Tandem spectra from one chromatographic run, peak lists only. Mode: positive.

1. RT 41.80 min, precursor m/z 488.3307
Peak m/z,Abundance
129.9870,41.6
166.0105,21.4
193.1203,21.9
223.1016,19.3
231.1525,25.6
245.1285,21.9
286.0963,17.7
322.0674,18.1
327.1451,20.6
359.2288,18.5
372.1792,18.9
379.2856,20.2
404.0319,17.7
431.2285,21.0
485.3359,20.6
485.3776,19.8
486.3543,37.8
488.3349,100.0

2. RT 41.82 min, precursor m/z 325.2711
Peak m/z,Abundance
130.0770,11.0
133.0954,8.5
135.1177,26.0
137.1273,15.4
153.0899,23.2
163.1400,11.8
187.8335,17.5
198.1358,13.8
238.8355,12.6
267.1572,15.9
279.2295,19.5
281.2856,7.7
323.2176,10.2
325.2726,100.0

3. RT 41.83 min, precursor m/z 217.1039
Peak m/z,Abundance
104.8863,12.9
146.1181,23.8
154.0659,11.3
189.1497,15.2
196.0695,16.4
202.1115,18.4
215.1613,10.5
217.1056,100.0

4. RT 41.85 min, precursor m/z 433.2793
Peak m/z,Abundance
80.9033,26.7
129.9840,28.3
158.9601,26.1
171.0243,27.2
198.1329,25.0
202.1268,25.0
218.1590,23.3
226.9535,100.0
256.1452,24.4
258.1840,23.3
272.1378,24.4
304.0720,32.8
332.2042,28.3
345.1610,25.0
358.1850,28.3
419.2689,23.9
431.3062,28.3
433.2828,62.8

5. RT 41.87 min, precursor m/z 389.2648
Peak m/z,Abundance
105.0657,7.8
137.0901,8.7
174.1311,18.9
228.0994,7.6
255.1850,11.0
294.1828,7.2
308.2029,8.3
323.1891,7.0
325.2126,8.1
329.2782,7.4
349.1859,8.3
349.2503,7.4
362.2016,7.8
375.1434,10.4
386.2457,8.9
387.1375,7.8
387.3410,9.5
389.2625,100.0

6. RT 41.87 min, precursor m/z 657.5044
Peak m/z,Abundance
172.1160,11.9
188.1144,13.7
195.1405,14.2
201.9560,11.4
288.1352,12.7
301.1555,14.0
344.9027,13.5
371.2167,13.5
393.2072,11.7
495.8098,16.0
620.4277,11.4
642.4122,16.5
654.4043,11.4
654.4984,13.7
655.3773,13.5
655.4432,15.7
655.4786,45.7
657.5052,100.0

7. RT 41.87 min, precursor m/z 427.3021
Peak m/z,Abundance
162.0571,28.9
202.1200,18.8
226.2468,20.3
226.9523,41.6
289.1489,20.8
325.2771,21.8
326.2834,21.3
357.1561,26.9
358.1589,19.8
359.2212,21.8
389.2113,22.8
394.2531,30.0
405.3483,22.3
410.3168,18.8
415.2264,20.3
424.2725,22.3
425.2834,35.5
427.3039,100.0

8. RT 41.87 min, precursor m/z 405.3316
Peak m/z,Abundance
111.0464,23.0
122.0614,30.4
230.1134,21.5
241.0462,20.4
250.1805,22.0
262.2549,23.0
269.0403,35.6
303.1388,26.2
305.0754,20.4
349.3717,22.0
351.3485,22.0
362.2924,25.1
380.3969,27.2
398.3431,34.5
402.2128,22.0
402.3332,20.4
403.2923,25.1
405.3327,100.0

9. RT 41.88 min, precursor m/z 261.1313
Peak m/z,Abundance
218.1474,15.5
248.1239,17.6
261.1333,100.0

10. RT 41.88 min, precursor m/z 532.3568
Peak m/z,Abundance
142.0810,15.5
202.1313,16.7
240.2392,20.9
249.1149,14.7
321.1757,15.1
339.3037,15.9
346.2707,16.3
400.2508,24.0
401.2513,30.6
404.3798,16.3
443.1720,15.5
465.3037,16.7
513.7956,22.9
515.3524,15.1
529.2474,16.7
530.3286,19.8
530.8226,17.8
532.3530,100.0

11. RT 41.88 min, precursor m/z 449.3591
Peak m/z,Abundance
106.0896,21.0
137.0598,23.4
202.1511,21.5
216.1369,26.6
226.1212,28.0
245.0818,21.0
260.1976,18.7
344.9248,21.5
351.2591,21.5
353.2674,17.8
359.3004,22.9
366.3621,18.2
379.2823,100.0
380.2906,38.3
381.1964,18.2
381.2858,29.4
431.3402,22.9
447.3470,28.0

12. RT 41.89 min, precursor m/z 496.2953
Peak m/z,Abundance
158.9678,49.1
184.9337,27.9
202.1257,30.9
216.0990,25.5
228.1386,37.6
267.0762,27.3
346.1006,25.5
357.2939,29.7
413.2873,23.6
428.2435,24.9
455.1235,55.2
492.2513,23.0
493.3259,46.7
493.3860,33.9
494.3549,46.1
494.5796,26.7
494.7654,23.6
496.2995,100.0

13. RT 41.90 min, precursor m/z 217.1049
Peak m/z,Abundance
52.9397,20.1
89.9635,16.8
107.0814,19.7
143.1046,21.3
175.1352,4.5
187.1365,16.0
210.1381,7.0
215.1352,12.3
217.1046,100.0

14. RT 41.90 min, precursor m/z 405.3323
Peak m/z,Abundance
122.0610,21.6
122.0896,26.6
127.1471,19.7
138.9782,18.3
154.9387,21.1
184.0749,26.1
188.1023,25.2
220.1577,22.0
241.0384,20.6
261.0839,22.5
269.0410,28.9
291.1614,22.0
341.6967,19.3
348.9333,19.3
356.2945,28.0
366.3508,19.7
403.2810,20.6
405.3347,100.0

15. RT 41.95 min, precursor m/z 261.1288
Peak m/z,Abundance
135.1178,23.4
135.1502,15.6
175.1536,11.4
244.0989,35.3
259.1127,18.6
261.1325,100.0

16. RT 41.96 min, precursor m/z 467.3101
Peak m/z,Abundance
190.1247,16.3
230.9740,19.3
239.0844,18.0
309.1427,22.3
354.0638,18.0
364.1875,16.7
385.2103,18.5
416.3739,15.9
422.3285,17.2
425.3134,20.2
449.2763,18.0
450.4279,18.0
450.5081,20.2
464.2597,17.2
465.1987,17.6
465.2970,28.3
465.3266,71.2
467.3143,100.0

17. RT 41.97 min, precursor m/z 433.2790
Peak m/z,Abundance
122.0630,26.9
156.1689,30.3
174.0968,26.9
176.1076,33.1
226.9540,100.0
228.1443,31.4
229.0043,29.7
245.9698,32.0
258.1833,51.4
347.2037,30.3
370.2766,41.7
373.2260,27.4
389.2318,38.8
390.2388,29.7
420.2873,47.4
430.2251,32.6
431.3001,42.3
431.3842,30.3

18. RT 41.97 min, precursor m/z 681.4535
Peak m/z,Abundance
165.0610,21.3
175.0797,29.4
178.0980,23.2
179.1160,26.1
188.0434,21.8
211.1308,21.8
252.1311,24.6
346.9666,21.3
404.3155,22.3
451.2768,28.9
551.1342,32.7
643.8997,22.3
645.3945,21.3
658.7415,29.9
661.4703,22.3
677.4678,29.4
679.4820,51.2
681.4536,100.0

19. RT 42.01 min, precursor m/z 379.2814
Peak m/z,Abundance
118.0888,15.2
152.8513,11.1
160.0957,9.8
168.9964,7.8
219.2622,10.2
241.1526,9.4
243.9404,7.2
259.0951,7.2
293.2011,13.1
298.0503,7.4
306.2820,8.2
313.2130,14.1
323.9512,8.2
337.2561,10.7
377.1862,9.8
377.2444,26.6
377.3115,7.4
379.2812,100.0

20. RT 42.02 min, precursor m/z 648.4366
Peak m/z,Abundance
123.0805,46.0
176.2212,54.8
247.8263,41.1
252.1471,45.1
265.2719,41.9
281.1369,42.7
294.9303,40.3
311.2973,40.3
314.2203,45.1
342.8777,54.0
349.2453,46.8
467.4281,44.3
561.5585,45.1
625.2524,44.3
645.4034,41.1
645.4534,46.8
646.4107,60.5
648.4426,100.0

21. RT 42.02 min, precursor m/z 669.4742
Peak m/z,Abundance
137.1320,12.6
158.9728,13.1
173.1508,14.3
238.1414,10.8
315.1976,11.6
380.9945,14.8
413.7646,13.1
431.1541,12.6
575.3529,11.1
626.5511,15.3
630.5602,11.3
666.9196,13.3
667.3203,12.6
667.4416,19.1
667.4784,22.6
667.4959,18.8
667.7930,11.3
669.4833,100.0

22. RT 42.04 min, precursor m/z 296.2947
Peak m/z,Abundance
97.1044,18.9
109.1037,13.8
114.0936,16.0
136.1207,10.9
158.9689,16.4
159.9750,12.4
170.1507,17.1
175.8782,14.2
212.1235,16.4
226.9505,10.9
227.2202,17.8
254.2487,16.4
257.2863,18.2
263.2222,12.0
278.1855,16.4
294.1659,14.6
294.2819,10.9
296.2943,100.0

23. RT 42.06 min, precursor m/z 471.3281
Peak m/z,Abundance
123.1028,18.6
149.1295,16.3
162.0878,17.3
198.0971,19.3
204.0989,18.0
218.1537,21.4
265.9627,15.9
273.0415,15.6
291.1721,16.6
363.6914,18.0
405.1889,15.6
405.2916,45.1
406.3025,24.4
446.2641,23.0
468.2720,14.9
468.3282,21.4
469.4092,15.3
471.3292,100.0

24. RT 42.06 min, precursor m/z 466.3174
Peak m/z,Abundance
129.9889,40.6
181.1131,34.3
216.1448,35.7
226.9568,28.0
231.0078,28.0
254.2522,30.8
294.1800,30.1
295.1461,28.7
339.2897,34.3
343.8661,39.9
347.1565,29.4
385.1098,31.5
402.2715,29.4
420.3373,28.7
430.2468,28.7
455.8187,28.7
463.2979,49.7
466.3174,100.0

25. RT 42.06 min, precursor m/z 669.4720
Peak m/z,Abundance
109.1080,16.4
130.0705,18.4
193.8649,20.2
207.1248,15.0
254.1412,18.7
301.1768,15.0
307.9522,20.2
362.9294,18.4
420.2790,14.1
467.2528,17.6
502.6768,15.0
532.0340,13.3
547.3042,13.3
644.7193,14.1
667.4527,34.6
667.5322,13.8
667.9537,13.3
669.4749,100.0

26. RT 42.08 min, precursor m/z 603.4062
Peak m/z,Abundance
153.0459,9.3
158.8226,8.7
197.1129,9.1
263.2257,10.1
263.9070,8.9
296.2610,8.7
307.2683,8.9
325.2130,14.5
340.1584,10.8
349.1942,10.6
397.2885,8.9
434.1831,9.1
518.4006,11.0
568.3837,11.6
600.4321,9.1
601.3737,30.4
601.4531,23.8
603.4085,100.0

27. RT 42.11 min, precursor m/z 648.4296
Peak m/z,Abundance
99.0227,20.9
110.0322,20.2
135.0068,22.4
158.9638,24.7
264.3009,22.4
292.1938,21.3
305.2420,18.6
329.2383,19.8
421.3278,19.8
513.2201,19.4
622.7233,22.4
630.0656,23.6
644.9198,22.1
645.4241,21.3
645.4896,42.2
646.4110,22.1
646.4910,30.4
648.4325,100.0

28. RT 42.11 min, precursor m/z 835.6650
Peak m/z,Abundance
184.0742,100.0
205.0514,49.1
337.2842,56.5
361.2709,44.4
389.9011,48.1
413.2670,51.9
494.1945,51.9
617.8737,53.7
652.6014,57.4
653.4752,55.6
654.4730,73.1
655.4904,89.8
662.9548,44.4
832.5229,49.1
832.5865,72.2
833.5349,69.4
834.0475,48.1
835.6724,94.4

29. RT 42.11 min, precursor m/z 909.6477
Peak m/z,Abundance
179.1055,17.3
226.9563,19.6
275.2044,19.6
283.0180,100.0
283.0663,18.8
284.0208,28.1
285.0340,16.5
358.1475,26.9
363.1749,18.8
365.2436,16.9
379.1719,16.9
526.3456,17.7
533.2722,20.4
769.4813,18.5
877.6840,17.3
906.5734,16.9
907.5873,23.5
909.6492,85.4

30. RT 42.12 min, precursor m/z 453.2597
Peak m/z,Abundance
163.0739,6.7
202.1172,6.7
259.0663,6.8
260.0664,6.8
287.1198,6.7
315.1179,8.3
325.2196,7.0
329.1374,12.1
343.2535,6.6
367.1816,7.7
385.1988,7.0
389.2417,11.0
417.2441,12.0
435.2459,12.8
450.3587,11.8
451.3023,21.9
451.3288,7.1
453.2615,100.0

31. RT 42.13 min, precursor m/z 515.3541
Peak m/z,Abundance
69.0467,7.5
130.1610,6.4
137.0062,6.8
144.0173,6.7
194.1000,6.5
202.1200,7.8
242.1512,6.4
379.9237,6.4
380.3193,7.1
387.3008,14.0
417.2106,6.8
457.3690,6.4
469.3953,6.7
499.2924,6.9
513.3400,15.5
513.3887,16.5
513.5927,6.5
515.3558,100.0

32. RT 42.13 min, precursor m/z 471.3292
Peak m/z,Abundance
105.0697,10.0
116.0543,15.1
137.0062,10.2
139.0250,9.6
174.1258,10.4
218.1533,10.2
223.1194,11.5
226.9563,9.0
265.9608,17.1
267.0728,8.7
371.1591,10.2
390.1605,10.2
400.3224,10.2
405.2970,42.7
469.3166,16.8
469.3728,22.8
469.4298,9.0
471.3304,100.0

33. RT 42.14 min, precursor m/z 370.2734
Peak m/z,Abundance
69.0269,13.6
77.9714,13.3
85.9753,11.7
92.0512,17.1
110.0611,16.8
129.9818,11.7
184.1042,14.0
199.9598,12.7
208.1820,12.1
219.1591,13.3
232.9066,11.1
276.2448,14.0
301.2107,11.7
331.2987,13.6
351.9639,11.4
368.2334,14.0
368.4280,23.2
370.2728,100.0

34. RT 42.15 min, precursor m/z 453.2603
Peak m/z,Abundance
176.1870,9.5
181.0861,7.1
231.0645,11.9
260.0661,9.0
287.1267,15.6
315.1182,12.9
316.1342,8.9
357.2112,10.1
371.1862,7.7
386.2068,8.4
389.2694,11.3
390.3218,8.0
397.1978,13.8
417.2394,11.6
435.2492,7.5
451.3311,12.8
451.3630,19.3
453.2627,100.0

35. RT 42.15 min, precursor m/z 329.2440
Peak m/z,Abundance
88.0888,55.9
147.0719,50.0
163.0131,52.9
171.1078,70.6
173.0907,58.8
179.8464,57.4
202.1399,61.8
203.1337,58.8
212.1380,57.4
212.9702,58.8
221.1512,79.4
223.7885,48.5
240.2688,100.0
300.2314,45.6
306.1290,52.9
309.1361,63.2
326.2177,47.1
327.2531,54.4

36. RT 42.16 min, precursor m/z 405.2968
Peak m/z,Abundance
109.1037,19.5
123.0651,26.4
166.0858,36.6
167.1008,24.8
176.9428,21.1
178.1142,19.5
184.0703,22.8
194.1167,19.5
206.1498,22.8
209.1676,18.7
221.1739,67.1
249.1747,29.7
250.1795,100.0
264.2720,27.6
328.2578,18.7
359.2088,19.9
403.2050,20.7
405.3004,59.8

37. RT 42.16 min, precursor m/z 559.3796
Peak m/z,Abundance
172.1213,25.2
195.1006,19.8
216.1370,16.1
222.9176,16.9
271.2398,16.1
282.2440,18.2
332.8828,18.6
399.6663,22.7
420.2144,16.9
449.3401,21.5
453.2272,17.8
556.3679,20.7
556.5115,18.2
557.2921,16.5
557.3863,66.6
557.4456,19.0
557.5034,20.7
559.3828,100.0

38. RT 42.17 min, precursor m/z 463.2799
Peak m/z,Abundance
122.0545,15.9
123.0784,16.3
184.0720,18.0
209.0383,17.6
216.1400,15.9
219.1800,16.3
228.1418,24.1
229.1462,15.9
268.1761,16.7
295.1425,20.0
325.2242,17.6
355.2219,26.5
381.1425,18.8
419.2245,15.9
421.3080,18.8
460.2495,17.1
460.7916,20.4
463.2821,100.0

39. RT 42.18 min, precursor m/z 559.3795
Peak m/z,Abundance
114.9493,8.0
122.1094,10.2
218.1183,10.4
235.1250,10.4
242.1825,11.4
249.0147,9.6
256.1648,8.4
256.2539,8.2
273.1432,8.0
281.1359,8.0
285.7972,8.0
384.0486,10.2
408.2129,8.2
499.4041,8.2
513.3725,15.3
516.4099,8.8
556.5273,9.6
559.3815,100.0

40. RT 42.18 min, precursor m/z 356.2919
Peak m/z,Abundance
105.0801,19.0
110.0303,21.3
141.1297,20.4
149.1318,16.2
200.1345,15.7
227.9225,16.7
228.1718,17.1
238.0404,18.5
265.2560,17.6
316.2866,20.8
331.3032,14.8
331.3139,42.6
353.2155,18.5
353.2715,17.1
354.2756,19.4
354.3208,22.7
354.4201,19.4
356.2954,100.0

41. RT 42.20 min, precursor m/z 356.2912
Peak m/z,Abundance
95.0865,26.0
105.0719,21.0
114.0767,26.0
120.8795,26.0
129.0742,23.2
165.0868,29.3
227.2204,24.9
266.2546,27.6
306.0909,23.2
313.2518,28.2
314.2946,41.4
326.7929,24.3
328.1282,21.0
331.2989,28.7
339.3113,28.2
354.2703,26.0
354.4114,22.7
356.2920,100.0

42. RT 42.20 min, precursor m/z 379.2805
Peak m/z,Abundance
145.1127,19.3
150.0976,14.2
153.8712,12.0
158.9604,14.6
184.0774,13.5
196.7862,14.6
253.1463,16.4
273.8306,12.4
280.2728,18.5
309.3041,12.7
313.2120,18.2
314.2100,10.9
326.1281,16.0
357.0009,12.4
376.3196,11.3
377.2448,73.8
377.3333,14.9
379.2823,100.0

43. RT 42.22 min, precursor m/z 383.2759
Peak m/z,Abundance
118.0880,10.6
145.1006,8.7
146.0677,11.3
221.1009,14.1
263.1253,7.3
293.2829,8.9
295.7986,8.0
302.7281,7.3
313.2128,10.8
314.2063,8.5
316.1200,9.9
368.2643,10.6
380.2922,6.8
381.1965,7.5
381.2237,12.0
381.2817,15.5
381.3324,8.0
383.2747,100.0

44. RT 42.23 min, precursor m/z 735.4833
Peak m/z,Abundance
133.0863,28.3
164.0082,76.1
184.0730,28.3
250.1724,27.8
263.2326,37.8
340.4055,30.6
403.2328,28.3
433.2299,36.7
439.2158,50.0
575.5090,48.9
576.5019,38.3
597.4875,29.4
598.4837,51.7
629.3872,30.0
731.4797,52.2
733.5384,45.0
733.6292,45.0
735.4814,100.0

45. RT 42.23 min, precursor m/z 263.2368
Peak m/z,Abundance
123.1202,24.3
147.0260,32.2
161.1267,24.3
193.0761,26.3
217.1469,27.0
234.8290,5.9
245.2286,31.6
252.8614,15.8
261.1288,100.0

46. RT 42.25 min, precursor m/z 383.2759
Peak m/z,Abundance
120.0325,13.7
125.1389,10.5
219.0650,13.1
233.1223,10.2
234.1286,16.9
282.1070,11.2
283.1536,11.2
316.3005,11.5
323.1392,14.1
324.3273,11.8
345.2169,13.4
365.1717,10.9
366.2290,12.1
380.0325,10.5
380.2841,15.0
380.3195,14.4
381.2894,17.6
383.2786,100.0

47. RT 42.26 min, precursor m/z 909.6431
Peak m/z,Abundance
95.0865,34.3
184.0789,51.8
201.1711,31.9
263.9972,33.1
283.0174,100.0
307.1495,26.5
317.2137,26.5
417.2393,26.5
593.5619,25.9
649.5195,61.4
651.5287,30.1
741.4498,29.5
776.8817,29.5
779.6560,28.9
828.9496,28.9
838.5842,27.7
907.5590,40.4
909.6472,88.6

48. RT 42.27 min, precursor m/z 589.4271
Peak m/z,Abundance
125.0944,9.8
161.1065,11.0
202.1248,17.0
220.1053,9.8
221.0831,10.2
233.1131,9.4
259.1720,10.2
306.2706,8.8
476.2502,10.4
518.1871,8.8
533.2431,9.6
545.2764,9.0
586.3811,19.2
586.4436,10.2
586.6285,11.7
587.3856,11.9
587.4238,22.1
589.4269,100.0

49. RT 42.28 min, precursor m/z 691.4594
Peak m/z,Abundance
124.1197,14.9
210.0112,14.2
337.1895,15.5
358.1515,16.8
396.2104,17.5
450.3017,16.2
543.9257,14.9
586.8694,16.5
687.4858,30.4
687.5556,16.8
688.1033,17.8
688.4008,14.9
688.4742,14.9
689.3983,15.2
689.4889,30.4
689.5331,20.4
689.6276,19.1
691.4557,100.0

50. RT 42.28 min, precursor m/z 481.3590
Peak m/z,Abundance
135.1201,70.6
150.9198,75.0
159.1208,85.3
188.1145,85.3
191.9970,60.3
193.1950,63.3
213.2489,67.7
227.2471,75.0
229.0467,64.7
308.0529,67.7
310.1159,67.7
371.1593,64.7
391.3204,60.3
414.1693,61.8
439.1241,58.8
444.7897,63.3
478.3084,58.8
479.2729,100.0

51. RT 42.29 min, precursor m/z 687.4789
Peak m/z,Abundance
207.0872,14.1
290.3269,17.0
339.2779,18.0
350.2218,14.7
369.3527,15.4
391.2534,15.4
409.2578,14.7
503.4474,15.7
552.3304,14.4
596.2830,15.0
605.4132,14.7
620.4275,21.2
650.3915,15.0
684.4509,25.5
685.3563,17.3
685.4670,100.0
685.5613,20.9
687.4804,46.7

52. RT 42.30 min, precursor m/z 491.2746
Peak m/z,Abundance
133.1046,21.4
189.1114,20.5
216.1399,28.1
231.0738,31.4
241.2328,21.9
253.0859,20.5
254.0677,20.9
369.2457,22.4
389.3398,23.3
425.2132,20.9
435.2424,20.9
453.2583,100.0
488.3350,37.1
488.8287,24.3
488.8678,21.4
489.3043,40.0
489.3533,25.7
491.2737,68.6

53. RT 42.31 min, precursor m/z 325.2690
Peak m/z,Abundance
91.0553,24.9
148.1205,26.4
161.8040,16.1
188.1090,42.0
202.1172,27.5
202.1568,31.6
217.1394,19.7
227.1332,18.1
248.7854,23.3
252.1030,20.7
254.1598,18.7
266.1311,13.0
266.9006,27.5
267.2354,24.9
294.1564,23.8
311.1325,18.1
323.1427,15.5
325.2709,100.0

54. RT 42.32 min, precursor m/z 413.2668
Peak m/z,Abundance
143.0856,56.6
177.1254,47.0
195.0294,59.0
214.1648,53.0
248.9297,39.8
269.2322,59.0
281.1423,54.2
282.0702,51.8
291.1478,51.8
294.2784,43.4
343.1909,50.6
349.2603,41.0
351.2368,41.0
371.1631,75.9
410.2806,100.0
411.1090,39.8
411.2408,48.2
411.3570,63.9

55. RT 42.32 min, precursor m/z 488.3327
Peak m/z,Abundance
147.1153,33.1
155.0155,39.3
191.1189,42.8
251.0879,32.4
289.0238,30.3
355.0566,33.8
356.2944,35.2
377.1339,27.6
383.3430,26.9
389.2733,27.6
418.2473,26.9
449.2654,35.9
456.7781,33.8
470.3094,29.7
485.3208,100.0
485.3637,34.5
486.3633,42.8
488.3358,77.9

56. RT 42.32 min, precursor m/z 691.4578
Peak m/z,Abundance
117.0937,30.7
178.1061,30.7
191.1299,29.6
215.1643,30.2
267.1639,28.5
312.1964,38.0
335.2238,33.0
335.2820,29.6
605.4324,29.6
605.4498,36.3
606.4432,29.1
687.4738,31.3
687.5036,45.8
688.4914,48.6
689.4474,42.5
689.4991,73.7
689.6001,34.6
691.4525,100.0

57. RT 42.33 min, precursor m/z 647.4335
Peak m/z,Abundance
224.1486,16.5
247.1724,15.2
265.1230,14.2
377.2461,21.5
397.2919,14.9
407.2486,17.7
432.3982,18.0
447.9076,16.5
466.6803,22.2
495.2786,14.6
498.2753,16.5
513.2146,15.8
514.2195,16.1
545.3275,14.9
614.2112,16.5
644.4858,18.0
645.4749,34.2
647.4403,100.0

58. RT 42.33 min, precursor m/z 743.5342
Peak m/z,Abundance
112.1200,25.0
177.1148,26.5
184.0754,26.0
261.1514,26.0
263.2060,30.9
320.3279,27.0
339.2231,38.7
480.3216,28.9
601.5198,74.0
602.5246,100.0
677.4649,42.2
679.4836,37.7
712.9282,30.9
741.4331,39.7
741.4548,27.0
741.4986,39.7
741.5852,45.1
743.5339,58.8

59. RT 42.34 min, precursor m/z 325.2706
Peak m/z,Abundance
108.0778,15.1
145.8539,17.7
171.0791,18.2
193.1729,19.7
200.2244,10.6
207.1417,15.1
217.1469,26.3
229.1190,20.2
263.0770,16.2
308.3078,27.8
323.1357,23.7
323.2000,14.1
323.2286,14.1
325.2715,100.0

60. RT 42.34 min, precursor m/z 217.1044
Peak m/z,Abundance
115.9537,7.0
133.0520,19.6
151.0225,9.3
157.0926,15.9
168.0773,7.4
181.0460,20.4
184.1205,6.3
187.1093,13.0
199.1143,8.9
201.1486,7.8
202.1314,13.7
217.1054,100.0

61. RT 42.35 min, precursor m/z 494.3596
Peak m/z,Abundance
109.0871,48.5
116.0522,54.6
121.0151,52.5
189.1170,59.6
216.1395,46.5
234.1495,82.8
235.1551,52.5
242.9195,54.6
356.2945,86.9
385.2849,50.5
395.2728,54.6
453.2650,84.9
480.3518,56.6
490.4482,53.6
491.2713,58.6
491.2827,49.5
491.2956,100.0
491.3868,51.5

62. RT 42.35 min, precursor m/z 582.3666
Peak m/z,Abundance
166.0504,60.6
174.9352,34.1
226.9550,49.2
248.1647,40.2
273.1594,34.8
301.2126,34.8
331.1867,34.1
361.2736,36.4
367.2650,33.3
377.2473,84.1
408.3975,35.6
416.3743,37.1
494.3673,34.1
520.8301,40.9
528.8084,45.5
547.3359,34.1
579.3701,44.7
582.3687,100.0

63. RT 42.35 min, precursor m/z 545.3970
Peak m/z,Abundance
134.0150,13.4
135.0069,16.1
138.0676,13.4
173.0934,16.4
182.1153,12.5
194.0530,12.8
263.1899,14.9
271.1350,13.4
335.2603,19.2
381.2315,13.1
405.2884,14.0
407.1805,14.6
408.1483,14.9
417.3768,16.1
542.2758,12.8
542.4564,16.4
543.3774,32.2
545.4024,100.0

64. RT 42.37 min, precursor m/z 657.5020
Peak m/z,Abundance
149.0927,22.3
315.2364,20.6
321.2326,20.2
338.3151,27.1
339.2193,18.9
349.1560,23.2
372.0870,21.5
377.2793,19.3
387.2391,19.7
390.3019,20.2
471.2673,18.9
505.4308,20.6
595.4042,18.9
606.9128,25.8
655.4393,42.5
655.4921,21.9
655.5099,26.2
657.5079,100.0

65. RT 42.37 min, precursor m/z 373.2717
Peak m/z,Abundance
112.0631,32.6
132.0786,24.2
199.1141,29.5
207.0242,35.6
228.9683,34.8
308.2902,27.3
353.3309,26.5
370.9905,9.1
371.1555,43.9
371.2204,19.7
371.2604,24.2
373.2748,100.0

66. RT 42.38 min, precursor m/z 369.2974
Peak m/z,Abundance
121.1047,31.3
151.0761,42.5
162.9927,29.1
167.0705,31.3
204.1411,32.8
213.0281,19.4
219.0295,29.9
255.1690,23.9
315.1729,23.1
322.7173,29.9
323.1497,28.4
324.3307,58.9
353.1701,23.1
366.3354,29.1
367.2057,45.5
367.2402,23.1
367.2822,50.7
369.2979,100.0

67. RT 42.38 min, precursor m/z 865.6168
Peak m/z,Abundance
176.1340,27.0
184.0758,71.8
289.7037,27.6
298.1635,30.7
339.2230,24.5
352.2624,31.9
364.9472,30.1
545.4573,25.1
594.3564,26.4
610.3574,24.5
649.9503,29.4
760.4786,31.9
778.9948,36.8
806.7720,33.1
810.5106,43.6
838.4246,25.1
859.7519,25.1
865.6196,100.0

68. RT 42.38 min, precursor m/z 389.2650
Peak m/z,Abundance
95.0883,5.1
97.1082,4.9
149.0288,5.8
150.1364,5.3
170.1100,4.7
173.1429,7.0
177.1676,6.7
195.0487,5.5
225.0695,5.1
314.7103,6.4
322.1760,5.2
323.2011,5.1
329.2449,100.0
329.2945,5.1
330.2522,13.5
387.1940,5.5
387.3211,4.7
389.2628,20.8

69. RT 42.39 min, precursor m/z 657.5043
Peak m/z,Abundance
137.0085,33.1
146.1253,35.8
229.0766,32.4
233.1706,32.4
307.1840,37.1
381.2311,33.8
479.3148,31.1
572.3176,40.4
589.4150,31.8
591.1070,37.7
620.4025,38.4
622.8422,33.8
655.1374,32.4
655.4274,46.4
655.4341,33.8
655.4816,46.4
655.5651,53.7
657.4985,100.0

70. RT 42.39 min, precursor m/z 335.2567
Peak m/z,Abundance
93.0685,28.2
109.1036,40.3
123.1201,35.6
133.1023,28.9
136.1229,28.9
151.1470,33.5
187.1499,24.8
240.1435,43.6
241.2945,34.2
242.2749,31.5
247.2066,32.2
261.2186,30.2
317.2853,38.3
318.2841,29.5
332.3360,48.3
333.1671,54.3
333.3353,100.0
335.2553,42.9

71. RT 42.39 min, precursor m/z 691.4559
Peak m/z,Abundance
77.0294,12.4
158.9626,13.5
217.8066,12.7
293.2135,16.2
437.2294,13.2
448.3030,19.3
485.1981,13.5
581.3986,12.4
605.4237,27.0
633.7502,12.1
656.9408,12.1
666.7599,16.2
668.0958,16.8
687.4994,13.0
688.4761,33.3
689.4464,15.1
689.5099,19.0
691.4650,100.0

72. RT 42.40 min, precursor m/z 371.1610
Peak m/z,Abundance
104.8741,18.9
109.9529,28.4
110.0593,29.9
121.1003,24.9
161.1291,15.9
176.0178,20.9
181.0244,18.4
199.1533,16.4
243.1673,16.4
302.9839,18.4
305.1689,17.9
347.0815,15.4
352.3071,19.9
368.4382,38.8
369.1462,19.9
369.2427,19.4
369.3022,62.2
371.1607,100.0

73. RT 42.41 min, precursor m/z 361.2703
Peak m/z,Abundance
104.9637,7.9
106.0731,8.3
131.8661,7.5
158.9620,10.8
177.0168,7.9
210.8911,8.3
226.9514,25.4
247.0941,12.4
284.1080,7.3
300.8793,7.9
303.1502,8.9
322.8565,10.4
345.2092,7.3
354.4008,12.0
359.1419,8.1
359.2603,10.8
359.3228,9.8
361.2716,100.0

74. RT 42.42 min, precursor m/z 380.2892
Peak m/z,Abundance
85.9200,46.6
130.1678,48.9
161.1165,38.6
162.0874,60.2
174.0890,48.9
228.1354,51.1
280.3290,40.9
294.1724,36.4
302.9460,46.6
322.2083,36.4
324.2124,45.5
333.4125,44.3
343.0949,50.0
377.8369,45.5
378.2347,39.8
378.2802,44.3
378.3474,39.8
380.2872,100.0

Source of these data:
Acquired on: maXis
Study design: Mass spectrometry of mouse samples from a maternal immune stimulation model of autism. Samples cover feces, intestine, cecum, brain and serum, plus plant feed and control runs.
Dose: 10 mg per 100 uL
Material: plant feed
Run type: medium control
Dataset: Autism MIA mouse model 20140808
Tags: proteomics
